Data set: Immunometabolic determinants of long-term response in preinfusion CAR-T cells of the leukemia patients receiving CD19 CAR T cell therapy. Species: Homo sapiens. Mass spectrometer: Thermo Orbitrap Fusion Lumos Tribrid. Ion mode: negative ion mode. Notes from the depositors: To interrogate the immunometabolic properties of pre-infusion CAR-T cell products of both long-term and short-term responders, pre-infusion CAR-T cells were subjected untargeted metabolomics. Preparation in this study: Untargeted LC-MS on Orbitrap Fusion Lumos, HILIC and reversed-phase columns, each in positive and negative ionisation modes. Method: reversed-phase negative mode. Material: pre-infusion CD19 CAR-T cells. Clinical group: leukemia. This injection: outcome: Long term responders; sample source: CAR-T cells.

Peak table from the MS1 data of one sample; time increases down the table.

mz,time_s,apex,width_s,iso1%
453.0184,491,2.7e5,62,-
311.1868,491,2.4e5,3,-
400.9865,491,1.8e5,44,-
356.9799,491,1.8e5,20,-
205.0091,491,7.6e4,10,-
346.9948,491,3.2e5,62,-
340.9855,491,2.2e5,37,-
495.0285,491,2.1e5,82,-
201.0717,491,2.0e5,50,-
395.0328,491,1.3e5,52,-
609.0388,491,1.2e5,8,-
447.0650,491,8.7e4,24,-
449.0239,492,2.9e5,52,-
360.9925,492,2.1e5,42,-
412.9868,492,1.7e5,44,-
571.0409,492,1.1e5,54,-
484.9871,492,7.4e4,22,-
185.0034,492,6.7e4,10,-
419.0141,492,3.1e5,35,-
372.9918,492,3.1e5,29,-
380.9989,492,3.0e5,55,-
439.0205,492,2.7e5,40,-
491.0149,492,2.5e5,52,-
479.0150,492,2.4e5,44,-
483.0460,492,2.3e5,44,-
479.0342,492,2.1e5,54,-
388.9863,492,2.0e5,23,-
511.0407,492,1.9e5,56,-
463.0401,492,1.9e5,48,-
433.0295,492,1.6e5,41,-
448.9870,492,1.4e5,46,-
368.9799,492,1.4e5,30,-
320.9794,492,1.3e5,29,-
134.8949,492,9.6e4,36,-
591.0492,492,8.7e4,3,-
447.0461,492,7.5e4,25,-
583.0215,492,7.3e4,3,-
427.0022,493,2.8e5,47,-
515.0152,493,2.5e5,84,-
461.0245,493,2.3e5,50,-
456.9929,493,1.9e5,51,-
459.0276,493,1.9e5,52,-
428.9809,493,9.7e4,22,-
202.1087,493,3.2e5,7,-
467.0144,493,3.1e5,45,-
286.9936,493,2.9e5,50,-
445.0119,493,2.8e5,61,-
429.0177,493,2.8e5,53,-
467.0341,493,2.1e5,52,-
476.9991,493,2.0e5,55,-
468.9927,493,1.9e5,59,-
441.0370,493,1.5e5,51,-
461.0439,493,1.5e5,44,-
489.0372,493,1.3e5,64,-
525.0564,493,1.0e5,35,-
469.0300,494,3.7e5,55,-
465.0182,494,3.6e5,61,-
451.0025,494,3.4e5,75,-
452.9989,494,3.1e5,44,-
471.0087,494,3.0e5,58,-
425.0053,494,2.8e5,49,-
488.9992,494,2.4e5,53,-
386.9901,494,2.1e5,62,-
513.0366,494,1.7e5,38,-
202.1225,494,1.7e5,8,-
495.0460,494,1.4e5,42,-
453.0364,494,1.3e5,47,-
549.0001,494,1.1e5,9,-
505.0505,494,9.3e4,23,-
485.0433,494,9.2e4,25,-
565.0321,494,8.3e4,7,-
477.0554,494,8.1e4,23,-
437.0421,494,7.9e4,4,-
456.0182,494,6.8e4,5,-
399.0079,495,3.5e5,53,-
447.0085,495,3.2e5,49,-
497.0249,495,2.9e5,65,-
432.9928,495,2.8e5,48,-
481.0303,495,2.4e5,42,-
352.9860,495,2.1e5,49,-
384.9930,495,1.9e5,71,-
493.0305,495,1.9e5,42,-
410.9899,495,1.7e5,51,-
483.0275,495,1.6e5,49,-
445.0314,495,1.6e5,96,-
427.0408,495,9.1e4,90,-
655.1494,495,3.2e5,3,-
406.9962,495,2.6e5,58,-
553.0124,495,1.6e5,53,-
402.9839,495,9.8e4,37,-
248.9604,495,8.9e4,4,-
459.0472,495,8.5e4,86,-
118.9254,495,8.4e4,5,-
553.0508,495,8.2e4,13,-
431.0150,496,3.0e5,71,-
444.9929,496,1.9e5,49,-
515.0520,496,1.5e5,44,-
595.0220,496,1.3e5,54,-
473.0434,496,1.2e5,39,-
380.9803,496,1.1e5,30,-
457.0116,496,2.8e5,44,-
808.3129,496,2.7e5,10,-
430.9960,496,2.5e5,55,-
471.0272,496,2.1e5,44,-
282.9817,496,2.0e5,47,-
505.0312,496,1.6e5,43,-
332.9787,496,9.1e4,10,-
611.0357,496,9.0e4,11,-
627.0298,496,8.7e4,9,-
440.9988,497,2.8e5,87,-
191.1081,497,2.6e5,52,-
404.9988,497,2.5e5,46,-
481.0123,497,2.4e5,75,-
451.0207,497,2.4e5,48,-
485.0249,497,2.4e5,58,-
497.0055,497,2.3e5,55,-
202.0369,497,2.2e5,7,-
442.9961,497,1.8e5,55,-
519.0087,497,1.6e5,52,-
491.0342,497,1.5e5,55,-
493.0502,497,1.4e5,41,-
523.0407,497,1.3e5,28,-
404.9807,497,1.1e5,33,-
487.0403,497,1.0e5,44,-
208.9838,497,9.0e4,8,-
126.9052,497,6.8e4,10,-
408.9924,498,2.9e5,45,-
418.9964,498,2.8e5,75,-
464.9990,498,2.6e5,46,-
511.0209,498,2.3e5,47,-
521.0059,498,1.9e5,53,-
375.0262,498,1.8e5,63,-
499.0408,498,1.5e5,47,-
481.0500,498,1.2e5,50,-
599.0350,498,1.2e5,40,-
129.0197,498,9.2e4,26,-
591.0487,498,8.8e4,10,-
215.1660,498,8.5e4,4,-
376.9860,498,2.0e5,30,-
519.0470,498,7.3e4,4,-
808.2855,499,1.9e5,15,-
549.0380,499,1.4e5,55,-
537.0374,499,9.4e4,40,-
577.0507,499,7.3e4,3,-
416.9992,500,2.8e5,61,-
469.0115,500,2.4e5,48,-
529.0116,500,2.1e5,43,-
539.0344,500,1.5e5,51,-
517.0497,500,7.9e4,7,-
218.9885,500,7.4e4,3,-
428.9989,500,3.2e5,54,-
475.0211,500,3.1e5,55,-
411.0081,500,3.0e5,59,-
441.0180,500,2.1e5,54,-
455.0340,500,1.5e5,48,-
465.0366,500,1.2e5,41,-
535.0403,500,1.2e5,31,-
494.9898,500,1.2e5,48,-
127.0152,500,7.6e4,3,-
129.9367,501,7.5e4,15,-
437.0048,502,3.2e5,36,-
483.0088,502,3.1e5,67,-
449.0057,502,2.9e5,68,-
489.0180,502,2.6e5,45,-
459.0088,502,2.5e5,46,-
398.9901,502,1.8e5,57,-
201.0731,502,1.7e5,6,-
325.1847,502,1.3e5,82,-
344.9798,502,1.2e5,11,-
587.0152,502,1.1e5,15,-
313.2395,502,8.7e4,3,-
619.0214,502,8.0e4,9,-
435.0449,502,6.7e4,8,-
469.0491,502,6.3e4,7,-
501.0366,503,2.6e5,61,-
364.9855,503,1.4e5,54,-
509.0441,503,1.1e5,82,-
327.0074,503,9.1e4,11,-
513.0564,503,7.9e4,7,-
381.0360,503,6.3e4,5,-
285.2076,503,2.4e5,3,-
475.0021,503,2.3e5,40,-
415.0388,503,8.6e4,5,-
178.9940,503,7.2e4,5,-
463.0026,504,2.1e5,60,-
517.0313,504,1.7e5,60,-
482.9898,504,1.5e5,40,-
503.0344,504,1.4e5,41,-
885.5520,504,9.9e4,17,-
528.9929,504,8.9e4,4,-
613.0310,504,8.8e4,3,-
541.0507,504,8.6e4,9,-
530.9903,504,7.9e4,6,-
456.0177,504,6.8e4,7,-
248.9605,504,7.6e4,7,-
463.0220,505,2.4e5,87,-
521.0244,505,1.8e5,43,-
577.0321,505,1.3e5,67,-
450.9834,505,1.3e5,47,-
563.0537,505,1.0e5,18,-
